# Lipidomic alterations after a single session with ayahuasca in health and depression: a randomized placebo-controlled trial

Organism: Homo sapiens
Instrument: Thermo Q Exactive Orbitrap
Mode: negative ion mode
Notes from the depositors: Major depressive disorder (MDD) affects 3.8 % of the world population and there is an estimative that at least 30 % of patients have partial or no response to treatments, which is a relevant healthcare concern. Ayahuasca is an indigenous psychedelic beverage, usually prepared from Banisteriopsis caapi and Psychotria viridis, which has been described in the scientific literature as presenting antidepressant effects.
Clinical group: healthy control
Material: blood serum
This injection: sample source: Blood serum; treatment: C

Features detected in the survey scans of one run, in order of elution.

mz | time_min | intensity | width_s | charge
206.9804 | 3.39 | 9.0e4 | 34 | -
188.9718 | 3.39 | 8.8e4 | 18 | -
155.0050 | 3.39 | 7.0e4 | 5 | -
127.0764 | 3.40 | 7.5e4 | 27 | -
217.0117 | 3.41 | 4.4e5 | 40 | -
614.9840 | 3.41 | 1.7e5 | 29 | -
330.9469 | 3.41 | 1.6e5 | 31 | -
178.9781 | 3.41 | 1.2e5 | 16 | -
309.0318 | 3.41 | 1.1e5 | 15 | -
295.9201 | 3.42 | 2.2e5 | 131 | -
412.8948 | 3.42 | 2.0e5 | 30 | -
217.0884 | 3.42 | 2.0e5 | 20 | -
194.9816 | 3.42 | 9.9e4 | 15 | -
320.9921 | 3.42 | 8.0e4 | 8 | -
116.0798 | 3.42 | 7.6e4 | 7 | -
149.0093 | 3.42 | 7.1e4 | 10 | -
216.9941 | 3.44 | 3.9e5 | 44 | -
314.9156 | 3.44 | 2.9e5 | 26 | -
476.9845 | 3.44 | 2.8e5 | 16 | -
344.9987 | 3.44 | 2.7e5 | 20 | -
269.0130 | 3.44 | 2.2e5 | 16 | -
336.9516 | 3.44 | 1.9e5 | 23 | -
190.8945 | 3.44 | 1.7e5 | 95 | -
216.9198 | 3.44 | 1.6e5 | 9 | -
189.0073 | 3.44 | 1.4e5 | 15 | -
203.9826 | 3.44 | 1.4e5 | 18 | -
188.0103 | 3.44 | 1.3e5 | 21 | -
344.0385 | 3.44 | 1.2e5 | 7 | -
442.0197 | 3.44 | 9.8e4 | 18 | -
279.0390 | 3.44 | 7.7e4 | 21 | -
431.2281 | 3.44 | 7.0e4 | 17 | -
366.8857 | 3.45 | 3.4e5 | 131 | -
174.9923 | 3.45 | 2.9e5 | 43 | -
203.9907 | 3.45 | 2.3e5 | 38 | -
428.9149 | 3.45 | 1.2e5 | 28 | -
159.0148 | 3.45 | 1.1e5 | 16 | -
412.9373 | 3.45 | 8.0e4 | 10 | -
394.9812 | 3.46 | 4.0e5 | 23 | 1
379.0036 | 3.46 | 3.4e5 | 12 | 1
343.0369 | 3.46 | 3.1e5 | 16 | -
216.9888 | 3.46 | 2.2e5 | 37 | -
451.8749 | 3.46 | 1.3e5 | 51 | -
392.8926 | 3.46 | 1.0e5 | 23 | -
140.9862 | 3.46 | 1.0e5 | 24 | -
406.9359 | 3.46 | 8.8e4 | 104 | -
568.9477 | 3.46 | 8.8e4 | 41 | -
418.9541 | 3.46 | 6.8e4 | 6 | -
256.9458 | 3.47 | 4.4e5 | 26 | -
318.9948 | 3.47 | 3.2e5 | 40 | -
390.9136 | 3.47 | 2.4e5 | 60 | -
204.0263 | 3.47 | 2.4e5 | 20 | -
264.9460 | 3.47 | 2.2e5 | 39 | -
517.0031 | 3.47 | 2.1e5 | 18 | -
412.8737 | 3.47 | 1.4e5 | 64 | -
274.9622 | 3.47 | 8.7e4 | 56 | -
425.0402 | 3.47 | 7.3e4 | 14 | -
255.9485 | 3.48 | 4.5e5 | 23 | -
532.9812 | 3.48 | 2.2e5 | 28 | -
157.0355 | 3.48 | 1.5e5 | 20 | -
222.9764 | 3.48 | 1.2e5 | 19 | -
444.8633 | 3.48 | 1.1e5 | 18 | -
316.9123 | 3.48 | 9.3e4 | 20 | -
599.0067 | 3.48 | 9.1e4 | 22 | -
519.2792 | 3.48 | 8.7e4 | 40 | -
155.1077 | 3.48 | 8.3e4 | 111 | -
272.9227 | 3.48 | 7.5e4 | 32 | -
220.0105 | 3.48 | 7.4e4 | 4 | -
184.0101 | 3.48 | 7.3e4 | 25 | -
373.8974 | 3.50 | 3.0e5 | 137 | -
201.0158 | 3.50 | 1.5e5 | 23 | -
221.9994 | 3.50 | 1.4e5 | 9 | -
189.9794 | 3.50 | 9.1e4 | 31 | -
345.0341 | 3.50 | 7.8e4 | 12 | -
339.2901 | 3.50 | 6.8e4 | 7 | -
318.0368 | 3.51 | 7.7e4 | 9 | -
319.9960 | 3.51 | 7.4e4 | 15 | -
289.9085 | 3.52 | 1.8e5 | 61 | -
368.9025 | 3.52 | 7.7e4 | 7 | -
441.0175 | 3.53 | 3.1e5 | 29 | -
400.9980 | 3.53 | 2.6e5 | 31 | 1
330.8925 | 3.53 | 2.4e5 | 60 | -
209.9340 | 3.53 | 2.2e5 | 131 | -
224.9926 | 3.53 | 1.5e5 | 32 | -
276.9312 | 3.53 | 1.4e5 | 26 | -
477.9861 | 3.53 | 1.2e5 | 15 | -
550.8396 | 3.53 | 8.9e4 | 37 | -
314.9802 | 3.54 | 1.9e5 | 43 | -
217.0170 | 3.54 | 1.8e5 | 67 | -
176.9809 | 3.54 | 1.8e5 | 22 | -
146.9719 | 3.54 | 1.1e5 | 5 | -
315.9156 | 3.54 | 9.4e4 | 26 | -
508.8123 | 3.54 | 8.3e4 | 3 | -
361.2593 | 3.54 | 7.0e4 | 4 | -
365.0314 | 3.56 | 2.5e5 | 26 | -
149.0606 | 3.56 | 8.1e4 | 34 | -
188.0051 | 3.56 | 7.9e4 | 16 | -
329.9584 | 3.56 | 7.1e4 | 7 | -
253.1443 | 3.56 | 6.8e4 | 7 | -
523.0202 | 3.57 | 9.0e4 | 23 | -
358.9513 | 3.57 | 8.1e4 | 23 | -
175.0973 | 3.57 | 7.0e4 | 6 | -
334.8965 | 3.58 | 3.0e5 | 140 | -
442.8664 | 3.58 | 1.6e5 | 120 | -
219.9990 | 3.58 | 1.1e5 | 42 | -
294.9423 | 3.58 | 7.2e4 | 20 | -
305.2484 | 3.59 | 3.2e5 | 7 | -
146.9597 | 3.59 | 1.2e5 | 6 | -
347.8780 | 3.59 | 1.1e5 | 52 | -
194.9280 | 3.59 | 1.1e5 | 39 | -
246.9941 | 3.59 | 9.2e4 | 215 | -
301.0105 | 3.61 | 1.2e5 | 42 | -
230.9344 | 3.61 | 9.4e4 | 69 | -
146.9717 | 3.62 | 1.1e5 | 4 | -
286.9507 | 3.62 | 7.2e4 | 63 | -
469.8851 | 3.63 | 2.8e5 | 124 | -
385.9703 | 3.63 | 1.6e5 | 44 | -
270.8984 | 3.64 | 1.3e5 | 74 | -
375.1658 | 3.64 | 7.6e4 | 50 | -
436.8584 | 3.65 | 7.5e4 | 10 | -
357.9742 | 3.65 | 7.1e4 | 7 | -
141.0117 | 3.67 | 2.5e5 | 40 | -
364.9280 | 3.67 | 1.1e5 | 94 | -
145.0869 | 3.67 | 1.1e5 | 9 | -
414.8723 | 3.67 | 8.4e4 | 86 | -
361.1867 | 3.67 | 7.0e4 | 4 | -
255.1237 | 3.68 | 7.5e4 | 18 | -
299.1495 | 3.68 | 7.4e4 | 13 | -
188.0352 | 3.69 | 1.6e5 | 63 | -
216.9200 | 3.69 | 1.2e5 | 4 | -
146.9718 | 3.69 | 1.2e5 | 4 | -
169.0170 | 3.69 | 9.8e4 | 25 | -
238.9957 | 3.69 | 7.8e4 | 29 | -
278.0005 | 3.70 | 2.7e5 | 201 | -
253.1442 | 3.70 | 7.9e4 | 50 | -
147.0136 | 3.70 | 7.2e4 | 47 | -
211.9312 | 3.72 | 9.7e4 | 124 | -
285.2070 | 3.74 | 7.7e4 | 16 | -
236.9530 | 3.75 | 1.4e5 | 93 | -
146.9715 | 3.75 | 1.2e5 | 7 | -
140.9723 | 3.76 | 1.2e5 | 39 | -
508.8121 | 3.76 | 1.1e5 | 28 | -
169.9359 | 3.76 | 7.0e4 | 15 | -
287.9114 | 3.78 | 3.3e5 | 181 | -
345.1552 | 3.78 | 7.6e4 | 36 | -
315.9271 | 3.79 | 3.9e5 | 163 | -
290.9058 | 3.79 | 1.2e5 | 34 | -
125.9002 | 3.79 | 1.1e5 | 4 | -
293.9454 | 3.79 | 1.0e5 | 34 | -
229.1441 | 3.79 | 8.0e4 | 23 | -
418.9125 | 3.79 | 7.6e4 | 34 | -
243.1601 | 3.80 | 7.8e4 | 26 | -
251.1479 | 3.80 | 7.5e4 | 9 | -
381.0323 | 3.80 | 7.1e4 | 8 | -
348.8754 | 3.81 | 2.0e5 | 141 | -
314.8732 | 3.82 | 7.6e4 | 7 | -
168.0301 | 3.84 | 8.5e4 | 22 | -
254.9066 | 3.84 | 7.5e4 | 23 | -
471.8823 | 3.84 | 7.1e4 | 28 | -
146.9719 | 3.85 | 1.3e5 | 7 | -
235.9207 | 3.85 | 6.8e4 | 38 | -
352.8568 | 3.86 | 7.7e4 | 25 | -
173.1042 | 3.87 | 9.4e4 | 22 | -
433.9550 | 3.88 | 1.4e5 | 15 | -
424.8559 | 3.90 | 1.2e5 | 73 | -
357.1917 | 3.90 | 8.6e4 | 50 | -
136.8630 | 3.90 | 7.2e4 | 31 | -
122.0247 | 3.90 | 7.1e4 | 8 | -
141.0116 | 3.91 | 2.4e5 | 26 | -
393.9040 | 3.91 | 1.9e5 | 141 | -
495.2243 | 3.91 | 1.0e5 | 5 | -
171.0663 | 3.91 | 8.8e4 | 99 | -
187.1339 | 3.91 | 8.0e4 | 52 | -
419.2394 | 3.91 | 7.5e4 | 4 | -
231.0871 | 3.91 | 7.2e4 | 9 | -
214.9684 | 3.91 | 6.8e4 | 6 | -
413.2218 | 3.92 | 2.9e5 | 8 | -
218.9632 | 3.92 | 1.2e5 | 10 | -
470.2612 | 3.92 | 6.9e4 | 38 | -
149.0094 | 3.93 | 7.1e4 | 5 | -
216.9155 | 3.94 | 9.6e4 | 4 | -
431.8349 | 3.94 | 9.5e4 | 15 | -
221.0664 | 3.96 | 8.1e4 | 14 | -
213.1134 | 3.96 | 7.0e4 | 31 | -
141.0118 | 3.97 | 2.6e5 | 16 | -
194.9398 | 3.97 | 9.1e4 | 4 | -
256.9579 | 3.97 | 7.9e4 | 23 | -
217.0891 | 3.98 | 1.3e5 | 26 | -
271.1188 | 3.98 | 9.7e4 | 52 | -
550.8397 | 3.98 | 8.6e4 | 26 | -
172.9501 | 3.98 | 7.1e4 | 40 | -
336.8935 | 3.99 | 1.5e5 | 84 | -
141.0614 | 3.99 | 1.2e5 | 23 | -
146.9598 | 3.99 | 1.2e5 | 12 | -
415.2336 | 3.99 | 9.0e4 | 14 | -
332.8837 | 3.99 | 8.6e4 | 23 | -
274.8793 | 3.99 | 7.7e4 | 31 | -
259.1552 | 3.99 | 7.2e4 | 9 | -
178.9631 | 4.02 | 9.9e4 | 20 | -
376.8912 | 4.02 | 9.0e4 | 20 | -
329.1606 | 4.03 | 6.9e4 | 16 | -
216.9887 | 4.04 | 1.2e5 | 10 | -
167.0713 | 4.04 | 7.5e4 | 19 | -
147.0133 | 4.04 | 7.2e4 | 33 | -
237.9503 | 4.08 | 1.2e5 | 40 | -
136.9359 | 4.08 | 7.9e4 | 24 | -
125.8998 | 4.11 | 9.1e4 | 11 | -
225.1495 | 4.11 | 7.0e4 | 15 | -
169.0169 | 4.11 | 7.0e4 | 15 | -
188.8975 | 4.13 | 2.3e5 | 207 | -
146.9718 | 4.14 | 1.4e5 | 26 | -
125.8999 | 4.19 | 1.1e5 | 16 | -
358.9514 | 4.19 | 7.4e4 | 8 | -
353.9291 | 4.19 | 6.8e4 | 18 | -
572.8046 | 4.20 | 1.0e5 | 88 | -
118.0411 | 4.20 | 8.8e4 | 125 | -
314.8732 | 4.20 | 7.2e4 | 20 | -
216.9887 | 4.21 | 1.4e5 | 24 | -
216.9183 | 4.21 | 1.3e5 | 33 | -
241.1807 | 4.21 | 9.8e4 | 126 | -
141.0261 | 4.21 | 7.6e4 | 33 | -
173.0453 | 4.23 | 7.6e4 | 47 | -
146.9598 | 4.24 | 1.1e5 | 11 | -
217.1080 | 4.24 | 8.7e4 | 65 | -
376.9435 | 4.25 | 8.3e4 | 62 | -
127.0764 | 4.25 | 7.4e4 | 70 | -
316.9248 | 4.26 | 1.0e5 | 61 | -
410.1619 | 4.26 | 8.9e4 | 20 | -
142.9097 | 4.26 | 8.7e4 | 39 | -
249.1497 | 4.26 | 7.1e4 | 5 | -
171.0200 | 4.29 | 1.2e5 | 90 | -
234.9287 | 4.29 | 1.2e5 | 49 | -
194.9399 | 4.29 | 8.3e4 | 47 | -
155.1077 | 4.30 | 7.4e4 | 19 | -
139.0230 | 4.30 | 7.0e4 | 22 | -
254.9066 | 4.31 | 7.4e4 | 23 | -
301.1292 | 4.32 | 7.7e4 | 10 | -
116.9286 | 4.32 | 7.1e4 | 20 | -
331.2641 | 4.33 | 1.2e5 | 7 | -
318.0365 | 4.35 | 1.1e5 | 26 | -
471.2816 | 4.35 | 9.1e4 | 9 | -
141.0615 | 4.36 | 1.2e5 | 26 | -
259.1552 | 4.36 | 7.5e4 | 45 | -
123.0564 | 4.36 | 7.1e4 | 10 | -
173.0454 | 4.36 | 6.8e4 | 12 | -
141.0112 | 4.37 | 2.5e5 | 28 | -
257.1029 | 4.37 | 1.1e5 | 32 | -
157.9941 | 4.37 | 8.1e4 | 57 | -
172.1059 | 4.37 | 7.8e4 | 18 | -
327.2539 | 4.37 | 7.6e4 | 12 | -
169.0169 | 4.37 | 7.3e4 | 10 | -
145.0981 | 4.37 | 7.2e4 | 7 | -
221.0664 | 4.37 | 7.1e4 | 23 | -
520.2809 | 4.37 | 7.1e4 | 6 | -
307.9930 | 4.38 | 2.3e5 | 101 | -
357.1915 | 4.38 | 8.4e4 | 18 | -
183.0047 | 4.38 | 7.7e4 | 5 | -
301.1654 | 4.38 | 7.1e4 | 12 | -
439.2375 | 4.40 | 2.6e5 | 7 | -
130.9921 | 4.40 | 2.0e5 | 48 | -
423.2599 | 4.40 | 8.9e4 | 6 | -
490.2496 | 4.40 | 7.5e4 | 17 | -
419.2830 | 4.40 | 7.4e4 | 7 | -
142.0121 | 4.41 | 7.9e4 | 57 | -
271.2280 | 4.43 | 9.3e4 | 61 | -
550.8395 | 4.43 | 7.0e4 | 5 | -
245.1029 | 4.43 | 6.9e4 | 29 | -
319.0337 | 4.43 | 6.8e4 | 13 | -
146.9717 | 4.46 | 1.3e5 | 15 | -
215.1651 | 4.46 | 7.6e4 | 28 | -
547.8627 | 4.48 | 8.3e4 | 4 | -
494.8278 | 4.48 | 8.2e4 | 59 | -
358.9511 | 4.48 | 7.7e4 | 11 | -
141.0115 | 4.49 | 2.7e5 | 22 | -
259.1187 | 4.52 | 7.1e4 | 17 | -
112.0015 | 4.53 | 1.1e5 | 82 | -
329.1603 | 4.53 | 7.6e4 | 26 | -
139.0765 | 4.54 | 7.4e4 | 15 | -
225.1133 | 4.54 | 7.4e4 | 66 | -
140.9733 | 4.55 | 1.1e5 | 7 | -
117.0557 | 4.55 | 8.6e4 | 39 | -
314.8732 | 4.55 | 7.4e4 | 17 | -
223.7982 | 4.57 | 7.5e4 | 8 | -
407.2650 | 4.57 | 7.2e4 | 6 | -
332.8836 | 4.58 | 1.0e5 | 14 | -
116.9285 | 4.58 | 6.8e4 | 37 | -
457.9980 | 4.59 | 6.8e4 | 7 | -
217.0204 | 4.60 | 7.0e4 | 20 | -
377.2363 | 4.62 | 8.8e4 | 10 | -
167.0713 | 4.62 | 8.4e4 | 20 | -
490.8728 | 4.63 | 7.3e4 | 36 | -
168.0302 | 4.64 | 9.5e4 | 37 | -
255.1237 | 4.64 | 7.8e4 | 26 | -
116.0798 | 4.65 | 8.7e4 | 28 | -
376.9435 | 4.65 | 8.4e4 | 12 | -
140.9862 | 4.65 | 8.1e4 | 41 | -
415.2336 | 4.65 | 7.4e4 | 37 | -
209.0043 | 4.66 | 9.4e4 | 123 | -
334.9927 | 4.66 | 7.3e4 | 16 | -
286.9508 | 4.66 | 7.0e4 | 18 | -
274.9621 | 4.66 | 6.9e4 | 29 | -
375.2751 | 4.68 | 1.0e5 | 4 | -
127.9966 | 4.68 | 8.8e4 | 9 | -
219.9990 | 4.68 | 7.7e4 | 75 | -
343.1758 | 4.68 | 7.2e4 | 29 | -
387.2025 | 4.69 | 8.5e4 | 68 | -
147.9701 | 4.71 | 7.2e4 | 12 | -
371.1705 | 4.71 | 7.1e4 | 28 | -
431.2282 | 4.72 | 8.8e4 | 35 | -
418.9129 | 4.72 | 8.6e4 | 21 | -
141.0114 | 4.76 | 2.8e5 | 30 | -
141.0615 | 4.76 | 1.3e5 | 43 | -
256.9580 | 4.76 | 8.4e4 | 61 | -
218.9632 | 4.76 | 7.9e4 | 51 | -
307.2642 | 4.77 | 1.9e5 | 7 | -
345.1554 | 4.77 | 7.7e4 | 60 | -
231.0872 | 4.77 | 7.6e4 | 13 | -
376.8913 | 4.79 | 7.0e4 | 15 | -
217.0871 | 4.80 | 1.2e5 | 43 | -
257.1760 | 4.80 | 7.0e4 | 9 | -
146.9718 | 4.82 | 1.4e5 | 16 | -
161.0455 | 4.82 | 7.3e4 | 26 | -
140.9714 | 4.84 | 1.4e5 | 13 | -
224.0232 | 4.84 | 1.0e5 | 58 | -
125.9000 | 4.84 | 9.7e4 | 27 | -
401.2180 | 4.84 | 8.4e4 | 41 | -
375.2023 | 4.84 | 8.0e4 | 29 | -
141.0243 | 4.85 | 1.2e5 | 130 | -
300.2626 | 4.86 | 9.8e4 | 28 | -
526.3146 | 4.86 | 7.6e4 | 7 | -
231.9432 | 4.86 | 7.2e4 | 18 | -
270.2521 | 4.87 | 1.2e5 | 10 | -
490.8729 | 4.87 | 8.4e4 | 24 | -
331.1762 | 4.87 | 8.2e4 | 23 | -
817.5790 | 4.88 | 1.4e5 | 46 | -
369.3009 | 4.90 | 8.3e4 | 7 | -
626.3455 | 4.90 | 8.1e4 | 7 | -
189.0072 | 4.90 | 6.9e4 | 6 | -
375.2932 | 4.91 | 6.8e4 | 10 | -
141.0112 | 4.92 | 3.0e5 | 23 | -
155.1077 | 4.92 | 9.2e4 | 57 | -
194.9279 | 4.93 | 9.1e4 | 7 | -
216.9188 | 4.95 | 1.4e5 | 48 | -
139.0070 | 4.95 | 8.9e4 | 23 | -
406.9360 | 4.95 | 7.9e4 | 18 | -
291.0076 | 4.95 | 7.9e4 | 18 | -
597.2169 | 4.95 | 7.0e4 | 8 | -
389.1817 | 4.96 | 8.4e4 | 29 | -
316.9248 | 4.96 | 7.0e4 | 18 | -
146.9598 | 5.00 | 1.3e5 | 12 | -
140.9128 | 5.00 | 1.2e5 | 61 | -
230.0280 | 5.00 | 9.2e4 | 56 | -
141.0260 | 5.01 | 7.1e4 | 46 | -
624.2359 | 5.02 | 9.4e4 | 53 | -
274.9620 | 5.02 | 8.7e4 | 34 | -
445.2431 | 5.02 | 7.3e4 | 35 | -
216.9888 | 5.03 | 1.6e5 | 46 | -
217.0203 | 5.03 | 7.8e4 | 24 | -
286.9508 | 5.03 | 7.8e4 | 6 | -
169.1234 | 5.03 | 7.2e4 | 27 | -
273.1344 | 5.06 | 1.1e5 | 13 | -
178.9631 | 5.06 | 1.1e5 | 92 | -
391.3052 | 5.06 | 8.8e4 | 6 | -
211.9312 | 5.06 | 7.6e4 | 16 | -
231.0873 | 5.06 | 7.2e4 | 19 | -
183.0046 | 5.07 | 9.9e4 | 27 | -
267.2330 | 5.08 | 1.6e5 | 33 | -
146.9718 | 5.08 | 1.4e5 | 22 | -
234.9287 | 5.08 | 1.0e5 | 24 | -
332.8837 | 5.08 | 7.0e4 | 7 | -
552.3307 | 5.09 | 1.3e5 | 9 | -
175.0975 | 5.09 | 9.4e4 | 32 | -
271.1188 | 5.09 | 9.2e4 | 42 | -
419.2282 | 5.09 | 6.9e4 | 7 | -
512.8383 | 5.11 | 8.4e4 | 10 | -
290.9058 | 5.11 | 7.8e4 | 18 | -
123.0564 | 5.11 | 7.8e4 | 48 | -
229.0448 | 5.11 | 7.8e4 | 7 | -
142.0120 | 5.11 | 7.7e4 | 24 | -
343.0369 | 5.11 | 7.1e4 | 7 | -
472.9168 | 5.12 | 6.8e4 | 8 | -
147.0135 | 5.13 | 7.0e4 | 28 | -
197.9630 | 5.14 | 2.0e5 | 60 | -
171.0662 | 5.14 | 9.1e4 | 26 | -
457.9979 | 5.14 | 8.8e4 | 16 | -
257.1030 | 5.14 | 7.6e4 | 36 | -
225.1133 | 5.14 | 7.4e4 | 18 | -
146.9713 | 5.16 | 1.6e5 | 20 | -
578.3461 | 5.16 | 1.1e5 | 7 | -
146.9184 | 5.16 | 6.9e4 | 79 | -
149.0606 | 5.17 | 7.9e4 | 41 | -
418.9131 | 5.17 | 6.8e4 | 7 | -
375.1847 | 5.18 | 4.4e5 | 6 | 1
602.3464 | 5.18 | 4.1e5 | 8 | 1
389.1817 | 5.18 | 8.0e4 | 7 | -
194.9280 | 5.18 | 7.7e4 | 18 | -
301.1292 | 5.18 | 7.2e4 | 46 | -
142.9097 | 5.19 | 8.1e4 | 60 | -
187.1339 | 5.19 | 7.8e4 | 54 | -
271.2280 | 5.21 | 9.3e4 | 18 | -
111.0200 | 5.21 | 7.1e4 | 20 | -
